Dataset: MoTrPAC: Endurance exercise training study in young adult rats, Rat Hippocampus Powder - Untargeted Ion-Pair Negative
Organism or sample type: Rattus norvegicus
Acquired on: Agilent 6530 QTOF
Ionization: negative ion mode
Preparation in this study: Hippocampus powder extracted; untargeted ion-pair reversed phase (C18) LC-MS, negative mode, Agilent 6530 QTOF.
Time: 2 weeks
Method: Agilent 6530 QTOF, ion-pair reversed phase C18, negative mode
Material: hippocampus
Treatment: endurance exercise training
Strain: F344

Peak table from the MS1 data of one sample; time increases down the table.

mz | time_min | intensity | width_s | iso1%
949.004 | 14.38 | 1.2e3 | 10 | -
987.015 | 14.38 | 1.0e3 | 7 | -
999.006 | 14.38 | 9.2e2 | 14 | -
574.290 | 14.38 | 9.1e2 | 6 | -
1088.027 | 14.39 | 1.9e3 | 15 | -
1160.030 | 14.39 | 1.8e3 | 20 | -
1144.029 | 14.39 | 1.8e3 | 21 | -
1185.014 | 14.39 | 1.8e3 | 17 | -
1124.028 | 14.39 | 1.7e3 | 23 | -
1111.019 | 14.39 | 1.7e3 | 20 | 106
1176.035 | 14.39 | 1.7e3 | 14 | -
1002.009 | 14.39 | 1.6e3 | 6 | -
1092.019 | 14.39 | 1.5e3 | 12 | -
1117.012 | 14.39 | 1.5e3 | 17 | -
1021.010 | 14.39 | 1.4e3 | 14 | 97
112.984 | 14.39 | 1.4e3 | 26 | -
976.015 | 14.39 | 1.4e3 | 28 | -
481.288 | 14.39 | 1.4e3 | 16 | -
1119.006 | 14.39 | 1.4e3 | 8 | -
1071.008 | 14.39 | 1.3e3 | 8 | -
1017.006 | 14.39 | 1.3e3 | 27 | -
955.988 | 14.39 | 1.2e3 | 27 | -
554.285 | 14.39 | 1.1e3 | 14 | -
916.003 | 14.39 | 1.0e3 | 8 | -
1136.033 | 14.41 | 2.1e3 | 7 | -
1146.904 | 14.41 | 2.0e3 | 10 | -
750.387 | 14.41 | 2.0e3 | 5 | -
1085.018 | 14.41 | 1.9e3 | 16 | 94
1108.021 | 14.41 | 1.8e3 | 23 | -
1114.026 | 14.41 | 1.8e3 | 18 | -
1179.016 | 14.41 | 1.7e3 | 12 | -
1066.021 | 14.41 | 1.6e3 | 35 | -
1031.008 | 14.41 | 1.6e3 | 18 | -
1073.011 | 14.41 | 1.5e3 | 20 | -
1026.015 | 14.41 | 1.4e3 | 18 | -
972.018 | 14.41 | 1.4e3 | 24 | -
1043.009 | 14.41 | 1.2e3 | 22 | -
940.006 | 14.41 | 1.1e3 | 32 | -
960.007 | 14.41 | 9.8e2 | 18 | -
869.995 | 14.41 | 9.2e2 | 8 | -
935.012 | 14.41 | 8.8e2 | 14 | -
943.004 | 14.41 | 8.6e2 | 6 | -
1092.035 | 14.43 | 2.0e3 | 18 | -
1158.037 | 14.43 | 2.0e3 | 18 | -
1138.023 | 14.43 | 1.9e3 | 14 | 92
1072.034 | 14.43 | 1.8e3 | 16 | -
1190.047 | 14.43 | 1.8e3 | 7 | -
787.232 | 14.43 | 1.7e3 | 8 | -
996.015 | 14.43 | 1.4e3 | 12 | -
986.027 | 14.43 | 1.4e3 | 21 | -
978.012 | 14.43 | 1.4e3 | 22 | -
702.255 | 14.43 | 1.3e3 | 7 | -
954.032 | 14.43 | 1.3e3 | 18 | -
1103.013 | 14.43 | 1.2e3 | 14 | -
1127.129 | 14.43 | 1.2e3 | 8 | 62
617.279 | 14.43 | 1.2e3 | 6 | -
595.301 | 14.43 | 1.1e3 | 4 | -
995.009 | 14.43 | 1.1e3 | 13 | -
807.000 | 14.44 | 3.7e3 | 11 | 25
891.978 | 14.44 | 3.1e3 | 10 | 37
976.957 | 14.44 | 2.9e3 | 6 | -
1061.926 | 14.44 | 2.9e3 | 8 | -
494.321 | 14.44 | 2.7e3 | 18 | -
1062.014 | 14.44 | 2.2e3 | 5 | -
379.149 | 14.44 | 2.2e3 | 8 | -
1082.020 | 14.44 | 2.1e3 | 15 | -
1172.029 | 14.44 | 2.0e3 | 32 | -
1110.037 | 14.44 | 1.9e3 | 28 | -
1030.022 | 14.44 | 1.9e3 | 31 | -
1180.044 | 14.44 | 1.9e3 | 6 | -
648.324 | 14.44 | 1.8e3 | 6 | -
1116.027 | 14.44 | 1.7e3 | 20 | -
1068.018 | 14.44 | 1.7e3 | 30 | -
801.970 | 14.44 | 1.7e3 | 6 | -
982.005 | 14.44 | 1.7e3 | 10 | -
1094.029 | 14.44 | 1.5e3 | 39 | -
1004.004 | 14.44 | 1.5e3 | 27 | -
868.041 | 14.44 | 1.5e3 | 20 | -
996.003 | 14.44 | 1.5e3 | 24 | 74
574.300 | 14.44 | 1.5e3 | 12 | -
1042.157 | 14.44 | 1.3e3 | 6 | -
498.292 | 14.44 | 1.3e3 | 37 | -
1027.002 | 14.44 | 1.3e3 | 6 | -
1139.006 | 14.44 | 1.3e3 | 12 | -
412.309 | 14.44 | 1.3e3 | 7 | -
469.017 | 14.44 | 1.2e3 | 16 | -
1037.026 | 14.44 | 1.2e3 | 11 | -
1006.020 | 14.44 | 1.2e3 | 19 | -
957.182 | 14.44 | 1.2e3 | 6 | -
1035.012 | 14.44 | 1.1e3 | 19 | -
968.007 | 14.44 | 1.1e3 | 17 | -
553.993 | 14.44 | 1.1e3 | 14 | -
950.010 | 14.44 | 1.1e3 | 11 | -
930.020 | 14.44 | 1.0e3 | 13 | -
917.995 | 14.44 | 9.9e2 | 6 | -
491.309 | 14.44 | 9.5e2 | 12 | -
503.371 | 14.46 | 3.1e3 | 7 | 38
475.308 | 14.46 | 2.3e3 | 8 | -
1140.033 | 14.46 | 2.2e3 | 25 | -
1122.024 | 14.46 | 1.7e3 | 24 | -
1096.023 | 14.46 | 1.6e3 | 12 | -
1132.036 | 14.46 | 1.5e3 | 31 | -
1027.021 | 14.46 | 1.4e3 | 14 | -
1067.021 | 14.46 | 1.3e3 | 24 | -
586.317 | 14.46 | 1.3e3 | 15 | -
872.208 | 14.46 | 1.3e3 | 7 | -
991.007 | 14.46 | 1.2e3 | 15 | -
857.992 | 14.46 | 1.1e3 | 6 | -
484.265 | 14.48 | 3.3e3 | 29 | -
988.010 | 14.48 | 1.9e3 | 18 | 59
1178.031 | 14.48 | 1.9e3 | 24 | -
1090.027 | 14.48 | 1.8e3 | 34 | -
1186.035 | 14.48 | 1.8e3 | 38 | -
1012.020 | 14.48 | 1.6e3 | 29 | -
1101.016 | 14.48 | 1.5e3 | 22 | -
1100.036 | 14.48 | 1.5e3 | 20 | -
872.006 | 14.48 | 1.4e3 | 4 | 47
472.328 | 14.48 | 1.3e3 | 6 | -
998.027 | 14.48 | 1.2e3 | 19 | -
132.920 | 14.48 | 1.2e3 | 23 | -
390.303 | 14.48 | 1.1e3 | 16 | -
1087.025 | 14.48 | 1.1e3 | 11 | -
1079.017 | 14.48 | 1.0e3 | 12 | -
924.007 | 14.48 | 9.1e2 | 10 | -
316.914 | 14.49 | 2.3e3 | 5 | -
1098.024 | 14.49 | 1.8e3 | 24 | -
1180.030 | 14.49 | 1.6e3 | 20 | -
1046.010 | 14.49 | 1.6e3 | 7 | 61
1190.031 | 14.49 | 1.6e3 | 9 | -
1166.023 | 14.49 | 1.6e3 | 15 | 86
1141.011 | 14.49 | 1.5e3 | 11 | -
1014.016 | 14.49 | 1.3e3 | 17 | -
986.012 | 14.49 | 1.3e3 | 9 | -
1113.033 | 14.49 | 1.2e3 | 7 | -
893.996 | 14.49 | 1.2e3 | 17 | -
952.003 | 14.49 | 1.1e3 | 15 | -
469.278 | 14.49 | 1.1e3 | 14 | -
916.014 | 14.49 | 9.7e2 | 10 | -
963.010 | 14.49 | 9.4e2 | 15 | -
1194.026 | 14.51 | 1.9e3 | 13 | -
1034.012 | 14.51 | 1.8e3 | 32 | -
1162.029 | 14.51 | 1.8e3 | 17 | -
1060.023 | 14.51 | 1.5e3 | 28 | -
1010.013 | 14.51 | 1.5e3 | 19 | -
1160.018 | 14.51 | 1.4e3 | 18 | -
469.022 | 14.51 | 1.4e3 | 12 | -
554.289 | 14.51 | 1.3e3 | 9 | -
920.004 | 14.51 | 1.1e3 | 27 | -
948.020 | 14.51 | 9.9e2 | 12 | -
787.594 | 14.51 | 8.6e2 | 11 | -
1120.038 | 14.53 | 1.8e3 | 24 | -
1050.022 | 14.53 | 1.5e3 | 33 | -
1122.040 | 14.53 | 1.3e3 | 16 | -
1028.024 | 14.53 | 1.3e3 | 25 | 94
1015.041 | 14.53 | 8.9e2 | 12 | -
996.717 | 14.54 | 4.0e3 | 27 | -
656.816 | 14.54 | 3.0e3 | 23 | -
494.286 | 14.54 | 2.2e3 | 18 | -
1198.029 | 14.54 | 1.7e3 | 15 | -
1154.030 | 14.54 | 1.7e3 | 34 | -
685.262 | 14.54 | 1.6e3 | 7 | -
944.002 | 14.54 | 1.2e3 | 19 | -
919.007 | 14.54 | 1.0e3 | 12 | -
489.355 | 14.56 | 2.5e3 | 10 | -
992.012 | 14.56 | 1.5e3 | 29 | -
1116.012 | 14.56 | 1.5e3 | 8 | -
908.010 | 14.56 | 1.3e3 | 9 | -
1105.022 | 14.56 | 1.1e3 | 7 | -
992.993 | 14.56 | 1.1e3 | 8 | -
946.008 | 14.56 | 1.1e3 | 21 | -
727.576 | 14.56 | 1.0e3 | 11 | -
484.278 | 14.58 | 3.1e3 | 10 | -
586.330 | 14.58 | 1.7e3 | 17 | -
1198.053 | 14.58 | 1.6e3 | 13 | -
231.943 | 14.58 | 1.5e3 | 15 | -
1169.047 | 14.58 | 1.5e3 | 11 | -
1062.014 | 14.58 | 1.5e3 | 7 | -
472.004 | 14.58 | 1.4e3 | 15 | -
1164.043 | 14.58 | 1.4e3 | 13 | -
1157.040 | 14.58 | 1.2e3 | 16 | -
1139.033 | 14.58 | 1.2e3 | 16 | -
1131.026 | 14.58 | 1.2e3 | 14 | -
1034.027 | 14.58 | 1.1e3 | 9 | -
930.016 | 14.58 | 1.1e3 | 11 | -
1167.036 | 14.58 | 1.0e3 | 15 | -
1036.036 | 14.58 | 1.0e3 | 16 | -
1013.035 | 14.58 | 8.9e2 | 7 | -
905.997 | 14.59 | 4.0e3 | 7 | 35
309.169 | 14.59 | 2.2e3 | 7 | -
1002.013 | 14.59 | 1.5e3 | 8 | -
1114.017 | 14.59 | 1.3e3 | 15 | -
1041.037 | 14.59 | 1.3e3 | 14 | -
491.320 | 14.59 | 1.2e3 | 10 | -
512.307 | 14.59 | 1.2e3 | 7 | -
545.269 | 14.59 | 1.2e3 | 24 | -
573.362 | 14.59 | 1.1e3 | 8 | -
1151.029 | 14.59 | 1.1e3 | 12 | -
667.614 | 14.59 | 1.1e3 | 7 | -
998.006 | 14.59 | 9.7e2 | 8 | -
731.609 | 14.59 | 9.6e2 | 13 | -
906.011 | 14.61 | 3.9e3 | 13 | -
815.282 | 14.61 | 3.6e3 | 8 | 35
1075.978 | 14.61 | 2.8e3 | 12 | -
279.163 | 14.61 | 2.6e3 | 9 | -
985.233 | 14.61 | 2.5e3 | 9 | -
1144.043 | 14.61 | 1.6e3 | 17 | -
565.331 | 14.61 | 1.6e3 | 10 | -
731.305 | 14.61 | 1.5e3 | 8 | -
1182.049 | 14.61 | 1.4e3 | 12 | -
387.027 | 14.61 | 1.3e3 | 15 | -
1078.012 | 14.61 | 1.3e3 | 14 | -
314.168 | 14.61 | 1.2e3 | 6 | -
143.991 | 14.61 | 1.1e3 | 10 | -
1115.041 | 14.61 | 1.1e3 | 8 | -
823.029 | 14.61 | 1.1e3 | 10 | -
551.314 | 14.61 | 1.0e3 | 19 | -
1193.039 | 14.61 | 1.0e3 | 12 | -
844.947 | 14.61 | 1.0e3 | 4 | -
1143.040 | 14.61 | 9.9e2 | 16 | -
950.032 | 14.61 | 9.1e2 | 16 | -
543.358 | 14.63 | 1.8e3 | 7 | 55
900.048 | 14.63 | 1.6e3 | 5 | -
498.298 | 14.63 | 1.3e3 | 10 | -
560.148 | 14.63 | 1.2e3 | 7 | -
623.344 | 14.64 | 3.6e3 | 9 | 52
1123.401 | 14.64 | 2.8e3 | 9 | -
810.600 | 14.64 | 2.6e3 | 17 | -
745.468 | 14.64 | 2.4e3 | 6 | -
518.270 | 14.64 | 2.1e3 | 9 | -
554.455 | 14.64 | 2.0e3 | 6 | -
505.345 | 14.64 | 1.8e3 | 5 | -
1160.042 | 14.64 | 1.6e3 | 17 | -
1178.038 | 14.64 | 1.6e3 | 11 | 63
1048.035 | 14.64 | 1.2e3 | 10 | -
1102.030 | 14.64 | 1.2e3 | 13 | -
1108.038 | 14.64 | 1.2e3 | 14 | -
1155.191 | 14.64 | 1.1e3 | 8 | -
1008.027 | 14.64 | 1.1e3 | 12 | -
1118.025 | 14.64 | 9.9e2 | 11 | -
1185.032 | 14.64 | 9.7e2 | 7 | -
730.303 | 14.66 | 3.4e3 | 9 | -
557.428 | 14.66 | 3.3e3 | 7 | -
990.992 | 14.66 | 3.2e3 | 10 | -
227.202 | 14.66 | 2.8e3 | 6 | -
900.260 | 14.66 | 2.6e3 | 9 | 42
1044.030 | 14.66 | 1.5e3 | 13 | -
1134.040 | 14.66 | 1.4e3 | 14 | -
1038.028 | 14.66 | 1.3e3 | 12 | 56
1058.030 | 14.66 | 1.2e3 | 6 | -
966.020 | 14.66 | 1.1e3 | 5 | -
402.297 | 14.66 | 9.4e2 | 14 | -
824.611 | 14.66 | 9.2e2 | 8 | -
1077.016 | 14.66 | 9.0e2 | 10 | -
607.378 | 14.66 | 9.0e2 | 6 | -
1065.032 | 14.66 | 8.5e2 | 13 | -
475.175 | 14.68 | 2.2e3 | 9 | -
478.147 | 14.68 | 1.9e3 | 9 | -
1070.214 | 14.68 | 1.8e3 | 9 | -
880.443 | 14.68 | 1.6e3 | 9 | 78
924.409 | 14.68 | 1.6e3 | 5 | 43
1168.045 | 14.68 | 1.4e3 | 17 | -
824.556 | 14.68 | 1.3e3 | 5 | -
557.178 | 14.68 | 1.3e3 | 5 | -
1184.050 | 14.68 | 1.2e3 | 8 | -
1009.385 | 14.68 | 1.2e3 | 7 | -
1124.035 | 14.68 | 1.1e3 | 8 | -
141.017 | 14.68 | 1.1e3 | 44 | -
907.015 | 14.68 | 9.7e2 | 12 | -
633.279 | 14.68 | 9.6e2 | 10 | -
496.311 | 14.69 | 3.6e3 | 9 | -
734.412 | 14.69 | 3.2e3 | 5 | -
867.446 | 14.69 | 1.3e3 | 6 | -
571.330 | 14.69 | 1.3e3 | 17 | -
1128.043 | 14.69 | 1.1e3 | 10 | -
578.374 | 14.69 | 1.1e3 | 5 | -
648.318 | 14.69 | 1.0e3 | 8 | -
563.125 | 14.69 | 9.7e2 | 7 | -
1094.361 | 14.69 | 8.8e2 | 8 | -
931.464 | 14.71 | 3.4e3 | 9 | 46
1038.423 | 14.71 | 3.1e3 | 9 | -
493.337 | 14.71 | 2.4e3 | 18 | -
728.267 | 14.71 | 2.0e3 | 8 | -
667.625 | 14.71 | 1.5e3 | 14 | -
725.289 | 14.71 | 1.3e3 | 8 | -
495.333 | 14.71 | 1.2e3 | 7 | -
1010.030 | 14.71 | 9.5e2 | 13 | -
810.209 | 14.71 | 9.4e2 | 8 | -
1114.039 | 14.71 | 9.1e2 | 7 | -
1085.038 | 14.71 | 9.1e2 | 10 | -
1054.031 | 14.71 | 8.8e2 | 9 | -
554.303 | 14.73 | 1.9e3 | 23 | -
552.330 | 14.73 | 1.5e3 | 10 | -
871.246 | 14.73 | 1.5e3 | 8 | -
914.073 | 14.73 | 1.3e3 | 5 | -
1124.405 | 14.73 | 1.3e3 | 7 | -
868.564 | 14.73 | 1.2e3 | 13 | -
813.244 | 14.73 | 1.2e3 | 10 | -
668.628 | 14.73 | 1.2e3 | 14 | -
1158.038 | 14.73 | 1.1e3 | 7 | 81
498.308 | 14.73 | 9.5e2 | 5 | -
551.325 | 14.73 | 8.9e2 | 7 | -
1018.022 | 14.73 | 8.5e2 | 7 | -
786.268 | 14.74 | 3.8e3 | 6 | 34
1129.153 | 14.74 | 2.7e3 | 9 | 51
783.294 | 14.74 | 2.7e3 | 9 | -
441.254 | 14.74 | 1.6e3 | 5 | -
632.282 | 14.74 | 1.6e3 | 24 | -
1176.037 | 14.74 | 1.1e3 | 4 | -
526.319 | 14.74 | 9.6e2 | 11 | -
760.206 | 14.76 | 3.9e3 | 8 | 32
1188.563 | 14.76 | 3.0e3 | 5 | 74
930.159 | 14.76 | 2.2e3 | 5 | -
727.643 | 14.76 | 1.5e3 | 17 | 55
1185.080 | 14.76 | 1.4e3 | 8 | -
882.614 | 14.76 | 1.4e3 | 14 | -
1082.022 | 14.76 | 1.3e3 | 5 | -
868.273 | 14.76 | 1.2e3 | 9 | -
491.324 | 14.76 | 1.1e3 | 12 | -
1112.027 | 14.76 | 1.1e3 | 4 | -
1159.526 | 14.76 | 1.0e3 | 4 | -
1146.034 | 14.76 | 9.0e2 | 4 | -
985.011 | 14.76 | 8.8e2 | 8 | -
472.340 | 14.76 | 8.5e2 | 6 | -
590.250 | 14.78 | 3.8e3 | 10 | 39
494.333 | 14.78 | 3.4e3 | 17 | -
507.273 | 14.78 | 2.9e3 | 6 | -
570.329 | 14.78 | 2.8e3 | 18 | -
533.288 | 14.78 | 2.7e3 | 5 | -
845.184 | 14.78 | 2.6e3 | 6 | 40
1015.138 | 14.78 | 1.6e3 | 5 | -
945.479 | 14.78 | 1.5e3 | 5 | 63
1137.539 | 14.78 | 1.3e3 | 4 | -
672.253 | 14.78 | 1.2e3 | 9 | -
640.252 | 14.79 | 3.7e3 | 8 | 34
253.218 | 14.79 | 2.6e3 | 5 | -
637.278 | 14.79 | 2.2e3 | 8 | -
616.253 | 14.79 | 1.9e3 | 7 | -
725.230 | 14.79 | 1.8e3 | 7 | -
497.318 | 14.79 | 1.7e3 | 5 | -
1100.112 | 14.79 | 1.1e3 | 7 | -
571.283 | 14.81 | 1.6e3 | 10 | -
894.459 | 14.81 | 1.2e3 | 9 | -
836.450 | 14.81 | 9.0e2 | 12 | -
544.240 | 14.84 | 3.1e3 | 8 | -
557.385 | 14.84 | 2.7e3 | 5 | -
570.289 | 14.84 | 2.1e3 | 15 | -
691.205 | 14.84 | 2.1e3 | 9 | -
688.279 | 14.84 | 1.7e3 | 6 | -
1038.392 | 14.84 | 1.6e3 | 9 | -
664.244 | 14.84 | 1.5e3 | 9 | -
574.124 | 14.84 | 1.3e3 | 7 | -
646.277 | 14.84 | 1.3e3 | 6 | -
823.552 | 14.84 | 1.2e3 | 9 | -
586.283 | 14.84 | 1.2e3 | 7 | 57
727.538 | 14.84 | 1.1e3 | 9 | -
571.151 | 14.84 | 9.3e2 | 6 | -
582.239 | 14.86 | 3.9e3 | 9 | 41
658.369 | 14.86 | 3.9e3 | 5 | 44
809.541 | 14.86 | 3.8e3 | 9 | -
507.236 | 14.86 | 3.3e3 | 5 | -
730.566 | 14.86 | 3.0e3 | 9 | -
826.406 | 14.86 | 3.0e3 | 6 | 47
919.958 | 14.86 | 3.0e3 | 7 | 31
557.343 | 14.86 | 2.9e3 | 5 | -
396.117 | 14.86 | 2.4e3 | 5 | -
493.301 | 14.86 | 2.1e3 | 9 | -
667.575 | 14.86 | 2.1e3 | 9 | -
1089.908 | 14.86 | 2.0e3 | 9 | -
721.362 | 14.86 | 1.9e3 | 5 | -
848.388 | 14.86 | 1.5e3 | 9 | -
822.550 | 14.86 | 1.4e3 | 9 | -
958.361 | 14.86 | 1.4e3 | 9 | -
1095.035 | 14.86 | 1.4e3 | 10 | -
928.018 | 14.86 | 1.3e3 | 5 | -
495.261 | 14.86 | 1.3e3 | 9 | -
231.926 | 14.86 | 1.2e3 | 9 | -
882.548 | 14.86 | 9.5e2 | 8 | -
388.151 | 14.86 | 9.2e2 | 6 | -
835.989 | 14.86 | 9.1e2 | 6 | -
743.340 | 14.86 | 8.6e2 | 8 | -
552.289 | 14.88 | 3.3e3 | 7 | -
953.424 | 14.88 | 2.6e3 | 6 | 44
586.217 | 14.88 | 2.2e3 | 9 | -
1004.931 | 14.88 | 2.0e3 | 9 | 52
297.131 | 14.88 | 1.9e3 | 9 | -
656.783 | 14.88 | 1.7e3 | 9 | -
826.724 | 14.88 | 1.6e3 | 9 | -
843.250 | 14.88 | 1.5e3 | 7 | 37
673.307 | 14.88 | 1.5e3 | 7 | -
1123.364 | 14.88 | 1.2e3 | 6 | -
571.810 | 14.88 | 1.2e3 | 9 | -
769.269 | 14.88 | 1.1e3 | 8 | -
660.302 | 14.88 | 1.1e3 | 9 | -
946.161 | 14.88 | 1.1e3 | 9 | -
367.189 | 14.88 | 1.0e3 | 7 | -
494.298 | 14.89 | 3.3e3 | 60 | -
750.016 | 14.91 | 3.7e3 | 9 | 29
578.291 | 14.91 | 3.7e3 | 6 | 42
892.450 | 14.91 | 2.7e3 | 11 | -
581.278 | 14.91 | 2.5e3 | 7 | -
